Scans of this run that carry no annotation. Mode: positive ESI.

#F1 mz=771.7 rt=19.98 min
major: 727.7. moderate: 667.8	711.6. minor: 667.1	449.5	553.6	467.5	535.5	493.6	728.8	753.6	711.0	685.7.

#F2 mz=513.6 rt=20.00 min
major: 435.5	453.5	495.4	381.4. moderate: 417.4	399.4. minor: 454.4	363.5	257.2	477.5	337.4	395.6	407.4	229.2	397.5	339.5.

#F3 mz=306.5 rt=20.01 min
major: 213.2	214.3. moderate: 212.1. minor: 90.9	91.9	215.1	92.9.

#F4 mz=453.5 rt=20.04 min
major: 435.4. moderate: 417.5	381.4. minor: 383.4	407.5	425.4	365.3	363.5	257.3	351.4	339.4	239.2	309.3	337.4	389.4	379.5	399.5	285.3.

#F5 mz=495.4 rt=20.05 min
major: 435.5. moderate: 417.6	477.5. minor: 381.4	363.3	399.4	309.3	347.3	319.4	437.4	453.3	321.4.

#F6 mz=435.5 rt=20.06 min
major: 417.5. moderate: 399.4	407.5	363.3	389.4	239.2	365.4. minor: 321.3	309.3	379.5	319.4	197.2	333.3	293.3	377.5	291.3	391.5	201.1.

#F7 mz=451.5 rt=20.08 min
major: 268.4	433.4. moderate: 293.4	321.4	393.3	295.4	415.5	363.5. minor: 183.1	349.4	239.3	319.5	423.6	159.2	323.4	165.0	213.3	223.2.

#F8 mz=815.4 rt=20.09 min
major: 771.6	727.6. moderate: 709.6	797.6. minor: 667.7	729.6	685.9	301.3	796.9	511.6	753.7	711.7	493.5	803.3	755.7	595.8	786.1.

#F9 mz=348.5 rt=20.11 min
major: 228.2	119.0	212.3. moderate: 230.3. minor: 116.9	240.4	214.2	134.1	256.5	261.2	304.3	305.1	241.9	133.0	164.1.

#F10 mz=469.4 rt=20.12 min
major: 451.4. moderate: 433.5	295.3	311.4	293.4	397.4. minor: 321.5	409.6	363.6	379.4	351.3	201.2	339.4	241.3	369.2	349.5	381.5	257.3.

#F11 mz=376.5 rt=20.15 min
major: 268.4	240.3	284.3	239.2. moderate: 136.0	119.0	256.3	358.4. minor: 211.2	258.2	285.5	135.1	269.3	164.2	335.2	163.0	310.5	283.3.

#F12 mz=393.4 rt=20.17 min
major: 335.4	290.3. moderate: 393.4	126.0. minor: 359.1	268.3	375.4	349.5.

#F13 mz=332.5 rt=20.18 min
major: 212.2	118.9	164.1. moderate: 240.3. minor: 116.9	214.3	128.1	136.0	213.2	133.0	115.0.

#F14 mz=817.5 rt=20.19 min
major: 757.6. moderate: 435.4	417.6	773.7	799.5. minor: 477.7	739.5	758.7	495.5	287.1	304.9	453.5	729.6	764.0	279.2	759.9	381.3	802.7.

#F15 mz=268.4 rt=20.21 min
major: 94.9	109.0	211.2	137.1	250.3	80.9	123.0. moderate: 96.9	110.9	193.4	258.9	82.8	85.0	96.0	78.8	222.3. minor: 240.3	186.1.

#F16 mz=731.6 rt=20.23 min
major: 671.6	435.6. moderate: 417.5	687.7	495.6	453.5	672.7. minor: 713.5	477.5	399.5	379.5	653.9	653.3	627.7	381.4	361.5	591.6	337.4.

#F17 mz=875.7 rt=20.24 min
major: 857.6	831.7	813.7	769.6. moderate: 787.8	553.6. minor: 535.5	709.8	727.8	789.5.

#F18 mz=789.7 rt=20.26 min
major: 771.6	745.7	727.6. minor: 667.7.

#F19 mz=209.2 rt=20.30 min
major: 193.1. moderate: 153.0	135.0	209.2	194.0	151.0. minor: 125.0	181.1	106.9	149.1	167.1	191.2	137.1	165.1	109.1	110.9	136.2.

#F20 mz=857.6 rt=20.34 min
major: 813.6	769.7	709.7. moderate: 753.7	797.7	535.5	553.6	727.7. minor: 771.6	649.6	667.6	840.1	699.4	743.6	595.4.

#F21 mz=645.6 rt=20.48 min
major: 627.6	585.5	586.6	435.4. moderate: 417.5	495.5. minor: 453.3	513.6	477.5	531.4	567.6	436.4	637.4	636.1	309.2	327.4	399.5	430.5.

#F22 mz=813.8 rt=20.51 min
major: 813.7	769.6	795.6. moderate: 725.5	751.7	509.5	665.6. minor: 707.6	683.7	801.9	767.6	727.5	792.6	790.9	327.2	796.6	647.6.

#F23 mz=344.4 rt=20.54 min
major: 300.4	119.9. moderate: 101.9	301.6. minor: 255.3	241.5	240.7	303.2	327.4	282.5	117.9	286.3	335.8	308.3	298.5	268.1	344.3	185.2.

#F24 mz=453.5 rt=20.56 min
major: 435.5. moderate: 417.5	407.5. minor: 381.4	365.5	383.5	363.4	399.5	379.4	425.6	257.3	239.2	311.4	389.6	409.4	295.4	313.4	321.4.

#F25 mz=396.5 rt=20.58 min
major: 379.5	188.2	369.1	253.1. moderate: 327.9	337.6	338.5	287.5	312.5	351.5	217.0	146.2	284.2	114.9	350.7. minor: 165.0	378.3	336.3.

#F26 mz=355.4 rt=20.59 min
major: 267.0. moderate: 337.4	296.5	299.2	285.0	309.5	184.9. minor: 149.1	259.2	284.0	341.0	340.3	145.0	243.6	327.2	311.5	323.5	324.6.

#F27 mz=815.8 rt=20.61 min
major: 771.6	727.6	493.5	667.5	709.6. minor: 729.7	728.6	797.5	772.7	511.4	685.8	711.7	494.7	815.8	668.6	766.8.

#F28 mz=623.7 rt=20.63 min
major: 491.5	473.5	593.4	623.5	492.4	608.6. moderate: 535.2	459.3	533.7	381.4	564.5	421.6	605.5	474.3	596.6	537.5	565.2	422.5.

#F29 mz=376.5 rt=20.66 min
major: 302.3	240.3	293.2	242.3. moderate: 209.1	116.9	292.5	358.3	275.1. minor: 303.3	114.9	210.2	219.1	294.3	134.9	136.0	268.3	256.5.

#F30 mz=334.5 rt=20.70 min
major: 213.2	214.2	120.0	118.9. moderate: 212.3	120.9. minor: 118.1	215.3	117.0	216.3.

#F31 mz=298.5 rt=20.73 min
major: 186.2	158.1. moderate: 298.4. minor: 187.3	156.1	184.3.

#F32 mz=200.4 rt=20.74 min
major: 200.3	70.8. moderate: 85.0. minor: 73.8	80.6	159.0	183.1	144.1	186.0	172.0.

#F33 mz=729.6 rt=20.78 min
major: 685.6. moderate: 667.7	711.6	669.7	625.6. minor: 651.6	493.6	511.5	643.6.

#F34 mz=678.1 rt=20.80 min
major: 659.6. moderate: 666.2	660.6. minor: 658.5	647.7	609.5	661.8	671.3	562.4	347.3	440.5	537.7	619.5	648.4	481.4	534.3	644.9.

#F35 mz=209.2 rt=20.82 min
major: 193.1. moderate: 153.0	135.0	194.1	209.2	151.1. minor: 191.2	149.0	125.0	137.0	106.9	110.9	167.1	120.8	119.0	181.1	123.0	178.8.

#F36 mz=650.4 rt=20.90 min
major: 585.3	523.7	577.2	525.6	534.1	414.6. moderate: 592.5	568.6	627.7	389.4	633.6	384.3	572.5	650.7	564.1	487.6	522.0. minor: 266.1.

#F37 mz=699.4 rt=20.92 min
major: 332.5. moderate: 642.0	684.1	552.6	583.2. minor: 421.2	321.3	666.6	647.2	681.5	639.6	680.6	572.7	545.8	570.8	677.1	609.5	653.8.

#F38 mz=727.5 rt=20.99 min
major: 667.6	709.1	332.4	683.6. moderate: 685.5	659.0	637.4	456.0	615.4	509.6	522.0	611.3	553.7. minor: 668.3	601.8	697.5	649.4	491.7.

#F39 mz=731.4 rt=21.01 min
major: 671.6	686.6. moderate: 687.7	672.6	435.6	712.4	668.7. minor: 417.5	627.7	713.6	453.6	653.6	495.5	628.7	512.6	454.6	494.9	477.7.

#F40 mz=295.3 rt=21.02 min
major: 221.1	239.1. moderate: 277.3. minor: 249.3	203.1	237.3	161.0	175.0	195.1	267.3	121.0	259.3	185.2	225.1.

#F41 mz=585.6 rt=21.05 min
major: 453.5	435.6. moderate: 567.6. minor: 451.6	363.5	513.6	557.6	247.1	407.6	465.4	549.5	417.5	381.5	383.4	201.0	365.3	327.1	309.3.

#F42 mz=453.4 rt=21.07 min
major: 435.4. moderate: 417.4	381.4	383.4	365.4	407.4. minor: 363.5	425.5	257.3	339.4	389.5	379.5	311.4	399.4	239.2	321.4	345.4	337.5.

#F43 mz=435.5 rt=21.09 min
major: 417.4	363.5	407.5. moderate: 239.2	389.4	399.5	333.3	321.4	293.2. minor: 345.5	319.3	365.4	391.5	361.3	379.4	347.4	227.1	173.1.

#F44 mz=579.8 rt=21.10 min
major: 579.6	561.6. moderate: 516.5	543.2	571.2	562.7	557.4	509.5	570.5	511.4. minor: 519.5	283.9	521.3	463.2	336.3	379.3	454.4	479.4.

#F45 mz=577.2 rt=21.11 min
major: 568.3	505.4	232.1	273.2	254.1	295.2	419.5	339.3	276.2	317.2	559.6. moderate: 298.1	210.0	333.4	569.5	215.2	259.2	519.4.

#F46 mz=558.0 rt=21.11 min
major: 494.3	221.1	243.0	540.6	399.3	495.1	450.5	539.9	291.3	199.0	375.3	265.3	503.5. moderate: 477.9	539.2	514.8	259.3	284.4.

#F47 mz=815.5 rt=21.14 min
major: 771.7	727.6	493.5. moderate: 667.6	797.5. minor: 729.7	511.2	690.5	686.0	753.8	804.0.

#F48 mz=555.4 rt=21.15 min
major: 546.5	483.5. moderate: 254.1	273.2	232.2	295.2	317.1	276.1	339.4	188.1	297.8	210.1. minor: 229.1	375.4	524.7	319.9	251.4	408.2.

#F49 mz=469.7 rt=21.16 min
major: 451.6	433.6. moderate: 441.7	339.2	221.1	415.7	369.7. minor: 432.8	311.5	365.1	331.4	201.1	287.3	469.3	313.5	199.1	461.0	452.6.

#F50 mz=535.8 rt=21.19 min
major: 517.5	535.5	472.5	221.2	243.1	199.2	264.9	353.3	215.1	177.1. moderate: 526.4	419.2	331.1	475.4	489.2	476.5	375.1	477.9.

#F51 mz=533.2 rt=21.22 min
major: 524.4. moderate: 461.3	232.0	295.2	254.1	339.1	210.1	317.2	188.1. minor: 276.1	462.0	298.2	273.1	417.2	177.0	375.2	259.2	251.3.

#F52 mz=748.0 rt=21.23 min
major: 729.7	496.2	727.3. moderate: 385.4	398.5	690.2	561.2	658.1	335.4	371.4	701.5	687.5	703.9	651.1	715.6	504.3	555.6	243.7.

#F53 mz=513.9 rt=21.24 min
major: 454.5	450.5	221.1	453.6. moderate: 495.6	243.4	199.2	455.6	435.4	177.0	265.3	397.3. minor: 428.5	309.3	503.6	286.9	417.7	468.2.

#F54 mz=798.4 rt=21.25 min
major: 798.7	783.6. moderate: 788.5	750.5	780.4	712.9	740.9	754.1	724.6	554.6	752.1	730.9. minor: 671.6	590.7	738.2	377.1	734.5	530.6.

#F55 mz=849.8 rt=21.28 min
major: 750.2	838.4	655.9	825.0. moderate: 821.5	722.4	787.9	793.4. minor: 806.7	803.6	751.7	850.2	593.6	608.8	841.5	656.5	675.7	246.9.

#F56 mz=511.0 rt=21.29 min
major: 502.4	439.3	493.5. moderate: 254.2	232.1	276.1. minor: 317.2	273.4	295.1	298.1	210.1	339.2	480.4	458.4	188.0	259.1	251.1	320.0.

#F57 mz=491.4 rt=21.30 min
major: 428.4	221.1	473.5	243.2	176.9	265.1	199.1. moderate: 482.3	309.5	397.5	469.7	445.1	155.0	454.7. minor: 215.2	287.0	375.1	433.6.

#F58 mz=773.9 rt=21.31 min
major: 713.7	756.8	435.5	643.5	755.6	499.7	433.4. moderate: 416.6	348.4	368.3	734.5	773.7	451.6	761.8	746.2	591.8	332.6	389.5.

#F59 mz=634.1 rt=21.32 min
major: 577.5	633.8	504.6	493.3	608.4	616.5	619.1. moderate: 343.8	518.7	607.7	373.3	496.2	529.7	385.7	590.5	588.6	621.6	599.0.

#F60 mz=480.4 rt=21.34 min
major: 417.4	210.2	232.1. moderate: 273.1	295.1	254.1	251.1	188.2	166.1	276.2. minor: 333.4	317.3	375.4	419.4	229.1	177.0	373.4	343.3.

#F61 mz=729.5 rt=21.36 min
major: 685.7	711.6	667.8. minor: 625.6	643.4.

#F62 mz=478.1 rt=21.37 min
major: 406.5	415.0	221.0. moderate: 177.1	265.1	229.6	469.4	199.2	251.6	270.7	243.2	433.7. minor: 470.1	215.2	362.5	207.7	259.0	292.8.

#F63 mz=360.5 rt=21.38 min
major: 240.3	118.9. moderate: 268.5	164.0. minor: 242.5	116.9	136.0	133.1	115.0.

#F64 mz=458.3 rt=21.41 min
major: 395.4	232.0. moderate: 254.1	210.1	273.2	188.2	295.2	251.2	317.2	276.2	166.0. minor: 177.0	333.3	259.1	419.5	373.3	436.3	215.3.

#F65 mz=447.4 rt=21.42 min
major: 384.4	221.0	429.5	199.2	243.1. moderate: 177.0	265.0	340.2. minor: 389.6	259.3	155.0	133.0	447.5	215.1	390.3	349.2	430.7	287.1.

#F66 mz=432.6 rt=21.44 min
major: 415.3	313.5	432.6. moderate: 424.3	311.8	373.3	359.5	414.4	277.4	195.3	391.6	401.4	403.6. minor: 372.5	283.2	312.6	329.3	369.3.

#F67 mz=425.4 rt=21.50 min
major: 362.3	221.1	199.0	265.1. moderate: 177.1	243.1	215.2	357.3	365.3	407.3. minor: 133.0	309.1	237.5	155.0	146.0	322.5	379.5	259.1.

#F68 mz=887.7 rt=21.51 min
major: 887.7. moderate: 548.8	864.8	751.6	727.0	654.1	819.5. minor: 869.3	585.5	827.4	771.7	631.5	776.8	390.6	866.2	785.5	786.9	763.5.

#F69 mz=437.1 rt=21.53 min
major: 373.4	232.2. moderate: 210.2	254.2	295.2	188.1	273.3	276.3	251.3	437.3. minor: 166.0	133.0	317.1	414.6	392.3	375.4	339.3	333.4.

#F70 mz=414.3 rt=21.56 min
major: 351.2. moderate: 210.0	232.1	188.1	254.2	273.3	166.1. minor: 295.3	324.5	133.0	251.1	144.0	317.2	396.6	329.3	215.1	377.4	375.4.

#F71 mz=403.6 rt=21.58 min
major: 340.2	221.2	177.1	199.1	385.4. moderate: 243.2	284.3	287.3	262.2. minor: 154.9	265.2	132.8	341.0	386.6	367.3	345.3	296.2	259.2.

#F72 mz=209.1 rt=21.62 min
major: 153.0. moderate: 125.0	181.1	134.9	188.2	166.0	167.1	193.2. minor: 143.9	107.0	110.9	209.3	96.9	82.9	121.0	191.2	108.9	137.0.

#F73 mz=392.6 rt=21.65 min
major: 329.2	232.1	210.2. moderate: 329.9	188.0	254.1. minor: 165.9	295.1	273.4	133.0	276.1	251.1	232.7	317.3	295.8	307.5	177.1	229.2.

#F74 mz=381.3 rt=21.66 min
major: 318.3	199.1	177.0. moderate: 132.8	363.5	171.0	221.1	263.4	155.1	215.1	337.3	321.5	259.0	267.5	307.3. minor: 195.1	265.0	253.3.

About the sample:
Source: Actaea racemosa
Acquired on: LTQ XL
Sample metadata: material: root extract
Project: Analysis of botanicals and botanical supplements by LC-MS/MS-based molecular networking: approaches for annotating plant metabolites and authentication
